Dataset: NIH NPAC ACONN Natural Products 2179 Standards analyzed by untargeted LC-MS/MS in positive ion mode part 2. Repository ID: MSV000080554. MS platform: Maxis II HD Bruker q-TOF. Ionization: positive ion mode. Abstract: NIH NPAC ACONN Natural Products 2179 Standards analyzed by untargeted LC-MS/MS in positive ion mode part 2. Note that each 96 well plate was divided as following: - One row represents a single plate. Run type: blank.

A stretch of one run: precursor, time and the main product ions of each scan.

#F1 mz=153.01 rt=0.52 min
> 20 % at m/z 97.01; 141.99; 141.01; 118.02; 79.02.
5–20 % at m/z 124.98; 79.00; 105.00; 74.06; 85.19; 90.95; 139.00; 91.99; 132.01; 122.97; 91.00; 143.00; 123.98.

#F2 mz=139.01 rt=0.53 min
> 20 % at m/z 97.01; 79.00; 139.00; 109.01.
5–20 % at m/z 78.49; 102.49; 87.98; 72.48; 89.50; 95.01; 106.51; 118.01; 110.61; 79.02; 112.51; 108.49; 118.98; 104.96.

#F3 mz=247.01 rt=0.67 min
> 20 % at m/z 159.01; 187.00; 186.93; 143.01; 143.99; 153.89.
5–20 % at m/z 171.90; 168.92; 168.99; 90.91; 125.00; 189.91; 125.97; 108.92; 171.98; 141.00; 88.97.
≤ 5 % at m/z 141.01.

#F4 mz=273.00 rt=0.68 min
> 20 % at m/z 194.99; 167.00; 185.00; 157.01; 141.02; 123.00.
5–20 % at m/z 213.00; 106.99; 79.00; 125.00; 244.15; 118.93; 151.00; 168.00; 145.49; 148.97; 90.95.
≤ 5 % at m/z 230.96.

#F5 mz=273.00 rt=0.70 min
> 20 % at m/z 194.99; 157.01; 185.01; 167.00; 141.02; 213.00.
5–20 % at m/z 125.00; 123.01; 139.00; 79.00; 195.99; 90.96; 151.00.
≤ 5 % at m/z 97.01; 107.01; 136.94; 186.00; 152.97.

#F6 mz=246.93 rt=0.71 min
> 20 % at m/z 187.00; 159.01; 186.93; 168.92; 143.01; 171.90; 168.99; 125.00; 143.98.
5–20 % at m/z 153.90; 126.92; 189.92; 108.91; 141.00; 157.01; 144.02; 149.10; 90.90.

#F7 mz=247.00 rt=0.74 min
> 20 % at m/z 159.01; 171.91; 187.00; 143.98; 186.93; 168.99; 168.92; 143.01.
5–20 % at m/z 125.00; 90.90; 109.98; 141.00; 189.92; 153.89; 108.91; 166.99; 124.01.
≤ 5 % at m/z 231.92.

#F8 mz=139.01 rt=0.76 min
> 20 % at m/z 97.01.
5–20 % at m/z 79.00; 108.99; 116.97; 98.50; 109.01; 102.99; 71.48; 85.50; 104.96; 131.50; 97.05; 88.07.
≤ 5 % at m/z 78.97; 97.07; 110.47.

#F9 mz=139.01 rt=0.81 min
> 20 % at m/z 97.01; 98.50.
5–20 % at m/z 106.01; 79.00; 139.00; 86.00; 115.02; 80.48; 93.49; 109.02; 104.96; 78.03; 97.99; 118.00; 86.99; 112.01; 78.53; 101.50.

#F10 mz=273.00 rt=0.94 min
> 20 % at m/z 194.99; 141.02; 167.00; 185.01; 213.00; 157.01; 151.00.
5–20 % at m/z 123.00; 97.01; 106.99; 107.01; 153.01; 138.95; 139.00; 125.00; 158.99; 165.94; 134.98.

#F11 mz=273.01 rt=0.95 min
> 20 % at m/z 157.01; 194.99; 185.01; 167.00; 213.00; 123.00; 141.02; 97.01; 151.00.
5–20 % at m/z 107.01; 150.95; 141.99; 166.97; 179.97; 106.99; 134.92; 125.02; 214.07.

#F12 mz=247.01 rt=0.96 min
> 20 % at m/z 159.01; 187.00; 186.93; 168.99; 168.92; 143.01.
5–20 % at m/z 153.89; 143.98; 141.00; 125.00; 171.90; 125.97; 189.91; 90.91; 168.96.
≤ 5 % at m/z 127.99; 92.90; 79.00.
